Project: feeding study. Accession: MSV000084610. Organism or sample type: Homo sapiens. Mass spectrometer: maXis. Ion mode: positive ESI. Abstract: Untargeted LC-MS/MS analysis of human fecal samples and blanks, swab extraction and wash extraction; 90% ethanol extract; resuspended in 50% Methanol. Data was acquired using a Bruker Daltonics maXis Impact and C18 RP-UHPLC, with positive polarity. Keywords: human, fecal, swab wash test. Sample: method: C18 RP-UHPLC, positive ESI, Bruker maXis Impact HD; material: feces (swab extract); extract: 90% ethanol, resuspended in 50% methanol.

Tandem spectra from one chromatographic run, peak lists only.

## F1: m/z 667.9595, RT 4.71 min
> 20 % at m/z 177.129 / 133.099 / 89.069.
5–20 % at m/z 221.160 / 166.106 / 155.114 / 146.108 / 144.091 / 124.093 / 102.078.

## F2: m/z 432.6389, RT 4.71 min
> 20 % at m/z 177.129 / 133.099 / 124.093 / 102.078 / 89.069 / 87.052 / 73.036.
5–20 % at m/z 134.102 / 111.084 / 80.063.

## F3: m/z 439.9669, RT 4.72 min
> 20 % at m/z 177.130 / 133.099 / 124.092 / 89.069 / 73.036.
5–20 % at m/z 437.274 / 146.108 / 102.077 / 87.053 / 80.063.

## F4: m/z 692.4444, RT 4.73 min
> 20 % at m/z 692.445.
≤ 5 % at m/z 689.938 / 689.436 / 221.157 / 188.119 / 177.127 / 166.104 / 144.089 / 133.097 / 89.068.

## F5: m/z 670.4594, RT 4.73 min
> 20 % at m/z 177.127 / 133.097 / 124.091 / 102.076 / 89.067.
5–20 % at m/z 155.112 / 146.106 / 134.101 / 87.051 / 80.062.

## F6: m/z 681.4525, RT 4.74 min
> 20 % at m/z 177.127 / 166.104 / 144.089 / 133.097 / 89.068.
5–20 % at m/z 221.157 / 188.119 / 134.100 / 124.091 / 87.052.

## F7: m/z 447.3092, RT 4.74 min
> 20 % at m/z 177.126 / 133.097 / 102.076 / 89.068 / 73.035.
5–20 % at m/z 404.323 / 124.091 / 110.080 / 87.052 / 80.062.

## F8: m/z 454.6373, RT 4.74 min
> 20 % at m/z 177.127 / 133.097 / 124.091 / 102.076 / 89.068 / 73.035.
5–20 % at m/z 452.343 / 437.271 / 349.210 / 144.088.

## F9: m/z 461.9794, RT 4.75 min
> 20 % at m/z 177.125 / 133.095 / 124.089 / 102.075 / 89.066 / 73.034.
5–20 % at m/z 146.104 / 90.070 / 87.051 / 80.061.

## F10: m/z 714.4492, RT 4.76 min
> 20 % at m/z 714.450.
5–20 % at m/z 133.095.
≤ 5 % at m/z 711.942 / 711.440 / 221.154 / 188.116 / 177.125 / 166.102 / 144.087 / 89.066.

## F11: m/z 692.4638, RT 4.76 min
> 20 % at m/z 177.124 / 133.095 / 124.090 / 102.075 / 89.066.
5–20 % at m/z 221.154 / 155.110 / 146.104 / 87.051 / 80.061.

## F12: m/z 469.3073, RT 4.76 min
> 20 % at m/z 345.168 / 177.125 / 133.095 / 124.089 / 102.075 / 89.066.
5–20 % at m/z 437.266 / 346.171 / 144.087 / 73.034.

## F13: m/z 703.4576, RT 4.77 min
> 20 % at m/z 177.124 / 166.101 / 144.087 / 133.095 / 89.066.
5–20 % at m/z 700.422 / 221.154 / 188.116 / 131.079 / 87.050.

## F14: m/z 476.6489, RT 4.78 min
> 20 % at m/z 177.122 / 133.093 / 124.088 / 102.074 / 89.065 / 73.033.
5–20 % at m/z 134.097 / 90.068 / 87.049 / 80.060.

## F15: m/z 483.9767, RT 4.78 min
> 20 % at m/z 177.122 / 133.093 / 124.088 / 102.073 / 89.065.
5–20 % at m/z 481.287 / 437.260 / 393.231 / 144.085 / 73.033.

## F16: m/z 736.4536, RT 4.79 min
> 20 % at m/z 736.454.
5–20 % at m/z 133.093.
≤ 5 % at m/z 733.947 / 733.447 / 221.151 / 188.113 / 177.122 / 166.099 / 144.085 / 89.065.

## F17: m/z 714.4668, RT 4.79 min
> 20 % at m/z 177.122 / 133.093 / 124.088 / 89.065.
5–20 % at m/z 221.150 / 155.107 / 146.102 / 102.074 / 87.050 / 80.060.

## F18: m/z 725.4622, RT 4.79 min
> 20 % at m/z 177.122 / 166.099 / 144.085 / 133.093 / 89.065.
5–20 % at m/z 722.426 / 221.150 / 188.113 / 155.108 / 87.049.

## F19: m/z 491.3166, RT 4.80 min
> 20 % at m/z 177.119 / 133.091 / 124.085 / 102.072 / 89.063 / 80.058 / 73.032.
5–20 % at m/z 146.099 / 134.095 / 87.048.

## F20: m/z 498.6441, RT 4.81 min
> 20 % at m/z 177.119 / 133.091 / 124.085 / 102.072 / 89.063.
5–20 % at m/z 481.280 / 393.224 / 144.082 / 80.058 / 73.032.

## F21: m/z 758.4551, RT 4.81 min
> 20 % at m/z 758.455.
5–20 % at m/z 133.091.
≤ 5 % at m/z 755.949 / 755.445 / 221.147 / 188.110 / 177.119 / 166.096 / 144.082 / 89.064.

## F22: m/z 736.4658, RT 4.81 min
> 20 % at m/z 177.119 / 133.091 / 124.085 / 89.064.
5–20 % at m/z 221.146 / 155.105 / 146.100 / 144.082 / 102.072 / 87.048.

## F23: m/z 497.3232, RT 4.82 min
> 20 % at m/z 177.119 / 133.091 / 124.086 / 102.072 / 89.063.
5–20 % at m/z 437.252 / 393.224 / 146.099 / 144.082 / 73.032.

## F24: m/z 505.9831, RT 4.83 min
> 20 % at m/z 177.116 / 133.089 / 124.083 / 102.070 / 89.062 / 73.031.
5–20 % at m/z 146.097 / 134.092 / 87.046 / 80.057.

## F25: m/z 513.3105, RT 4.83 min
> 20 % at m/z 177.115 / 133.089 / 124.083 / 102.070 / 89.062.
5–20 % at m/z 511.285 / 221.143 / 146.097 / 144.080 / 73.031.

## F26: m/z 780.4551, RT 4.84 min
> 20 % at m/z 780.455.
5–20 % at m/z 133.089.
≤ 5 % at m/z 777.950 / 777.446 / 221.143 / 188.106 / 177.116 / 166.093 / 144.080 / 89.062.

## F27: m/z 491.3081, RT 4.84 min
> 20 % at m/z 177.115 / 133.089 / 124.083 / 102.070 / 89.062 / 73.031.
5–20 % at m/z 155.102 / 134.091 / 87.046 / 80.057.

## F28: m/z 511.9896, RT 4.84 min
> 20 % at m/z 177.116 / 133.089 / 124.083 / 102.070 / 89.062.
5–20 % at m/z 481.272 / 221.143 / 144.079 / 87.046 / 73.030.

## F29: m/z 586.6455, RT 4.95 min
> 20 % at m/z 586.645 / 177.108 / 144.074 / 133.083 / 89.058.
5–20 % at m/z 584.974 / 584.639 / 166.087 / 124.078 / 102.066.

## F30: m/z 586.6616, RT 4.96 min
> 20 % at m/z 177.108 / 144.073 / 133.083 / 124.078 / 102.065 / 89.058.
5–20 % at m/z 584.638 / 221.133 / 166.086 / 146.090.

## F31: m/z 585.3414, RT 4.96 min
> 20 % at m/z 177.108 / 144.073 / 133.083 / 124.078 / 102.065 / 89.058.
5–20 % at m/z 221.132 / 166.086 / 146.090 / 80.053.

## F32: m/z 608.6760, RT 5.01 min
> 20 % at m/z 180.095 / 177.105 / 133.081 / 124.076 / 102.064 / 89.057.
5–20 % at m/z 303.158 / 87.041 / 80.052 / 73.026.

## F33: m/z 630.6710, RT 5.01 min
> 20 % at m/z 177.105 / 166.083 / 144.071 / 133.081 / 124.076 / 89.057.
5–20 % at m/z 628.653 / 221.129 / 146.088 / 102.064.

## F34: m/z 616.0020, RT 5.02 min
> 20 % at m/z 177.105 / 166.083 / 144.072 / 133.081 / 124.076 / 102.064 / 89.056.
5–20 % at m/z 613.978 / 221.130 / 146.088.

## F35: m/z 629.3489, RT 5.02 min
> 20 % at m/z 177.105 / 144.071 / 133.081 / 124.076 / 102.064 / 89.056.
5–20 % at m/z 221.129 / 166.083 / 146.088 / 87.041.

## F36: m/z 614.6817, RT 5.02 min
> 20 % at m/z 180.095 / 177.105 / 166.083 / 144.071 / 133.081 / 124.076 / 89.057.
5–20 % at m/z 221.130 / 188.096 / 102.064.

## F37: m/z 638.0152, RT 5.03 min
> 20 % at m/z 177.103 / 133.079 / 124.074 / 102.062 / 89.055.
5–20 % at m/z 146.086 / 144.069 / 87.040 / 80.051 / 73.025.

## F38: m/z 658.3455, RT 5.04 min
> 20 % at m/z 221.126 / 188.093 / 177.103 / 166.081 / 144.069 / 133.079 / 89.055.
5–20 % at m/z 210.105 / 124.074 / 102.062.

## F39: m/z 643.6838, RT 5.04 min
> 20 % at m/z 177.103 / 144.069 / 133.079 / 124.073 / 89.055.
5–20 % at m/z 221.126 / 188.093 / 166.081 / 146.086 / 102.062.

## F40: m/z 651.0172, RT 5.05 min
> 20 % at m/z 177.102 / 133.079 / 124.074 / 102.062 / 89.055.
5–20 % at m/z 221.126 / 166.081 / 155.090 / 146.086 / 144.069.

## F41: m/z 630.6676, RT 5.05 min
> 20 % at m/z 329.128 / 177.102 / 166.081 / 144.069 / 133.079 / 89.055.
5–20 % at m/z 628.641 / 221.126 / 124.074 / 102.063.

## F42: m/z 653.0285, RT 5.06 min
> 20 % at m/z 177.104 / 133.080 / 124.074 / 102.063 / 89.056.
5–20 % at m/z 155.092 / 144.070 / 87.040 / 80.051 / 73.026.

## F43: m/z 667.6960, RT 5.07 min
> 20 % at m/z 177.103 / 133.079 / 124.074 / 102.063 / 89.056.
5–20 % at m/z 221.127 / 166.082 / 155.091 / 146.086 / 144.070.

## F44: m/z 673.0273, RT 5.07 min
> 20 % at m/z 177.103 / 166.082 / 144.070 / 133.079 / 124.074 / 102.063 / 89.056.
5–20 % at m/z 221.127 / 188.094 / 87.040.

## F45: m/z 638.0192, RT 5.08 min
> 20 % at m/z 177.104 / 133.079 / 124.075 / 102.063 / 89.056.
5–20 % at m/z 261.098 / 166.081 / 146.086 / 144.071 / 87.040.

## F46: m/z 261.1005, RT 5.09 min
> 20 % at m/z 261.101.
5–20 % at m/z 259.103 / 175.021 / 130.995 / 123.075.
≤ 5 % at m/z 169.079 / 159.111 / 139.069 / 121.063 / 101.051.

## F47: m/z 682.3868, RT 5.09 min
> 20 % at m/z 177.106 / 144.072 / 133.081 / 124.077 / 102.065 / 89.057.
5–20 % at m/z 166.084 / 146.089 / 87.042 / 80.053.

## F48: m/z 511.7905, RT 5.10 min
> 20 % at m/z 261.101 / 177.106 / 133.082 / 124.076 / 102.064 / 89.057 / 87.042 / 73.027.
5–20 % at m/z 144.073 / 80.053.

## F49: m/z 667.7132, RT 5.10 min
> 20 % at m/z 177.106 / 133.081 / 102.064 / 89.057.
5–20 % at m/z 595.346 / 221.130 / 146.089 / 144.072 / 124.076 / 113.056.

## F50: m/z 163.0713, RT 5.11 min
> 20 % at m/z 105.031 / 77.037.
5–20 % at m/z 120.997 / 95.047 / 78.040.
≤ 5 % at m/z 128.060 / 106.037.

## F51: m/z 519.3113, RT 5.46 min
> 20 % at m/z 519.312 / 447.291.
5–20 % at m/z 448.295 / 310.180 / 188.070 / 133.087.
≤ 5 % at m/z 449.298 / 142.939.

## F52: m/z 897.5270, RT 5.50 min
> 20 % at m/z 177.110 / 144.076 / 133.085 / 131.072 / 124.078 / 89.058.
5–20 % at m/z 221.134 / 155.096 / 146.093 / 102.067.

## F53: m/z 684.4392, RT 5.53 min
> 20 % at m/z 301.145 / 209.072 / 197.077 / 166.084 / 156.072 / 137.053 / 133.083 / 123.039 / 110.068 / 89.058.

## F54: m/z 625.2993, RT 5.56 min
> 20 % at m/z 623.010 / 622.007.
5–20 % at m/z 539.987 / 477.972 / 133.082 / 89.057.
≤ 5 % at m/z 558.000.

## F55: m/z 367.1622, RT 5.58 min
> 20 % at m/z 365.272 / 365.181 / 349.273 / 347.259 / 251.118 / 223.087 / 209.074 / 195.094 / 123.076 / 123.036.

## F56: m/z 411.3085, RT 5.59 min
> 20 % at m/z 411.310.
5–20 % at m/z 237.104 / 223.090 / 209.074 / 159.112 / 135.076 / 123.079 / 123.039 / 113.068 / 95.082.

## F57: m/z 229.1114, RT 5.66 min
> 20 % at m/z 166.083 / 138.087 / 84.078.
5–20 % at m/z 183.106 / 147.113 / 123.075 / 121.096 / 119.079 / 109.063 / 105.068.

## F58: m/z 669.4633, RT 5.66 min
> 20 % at m/z 229.111 / 183.108.
5–20 % at m/z 230.114 / 184.111 / 166.081 / 84.079.
≤ 5 % at m/z 165.096 / 133.083.

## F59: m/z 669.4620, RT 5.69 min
> 20 % at m/z 229.112 / 183.107.
5–20 % at m/z 237.103 / 230.111 / 223.087 / 209.071 / 197.073 / 184.111 / 181.081 / 89.057.

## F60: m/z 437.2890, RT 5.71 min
> 20 % at m/z 437.289 / 339.217 / 276.189 / 267.199 / 205.172 / 204.170.
5–20 % at m/z 321.208 / 268.203 / 138.124 / 125.093.
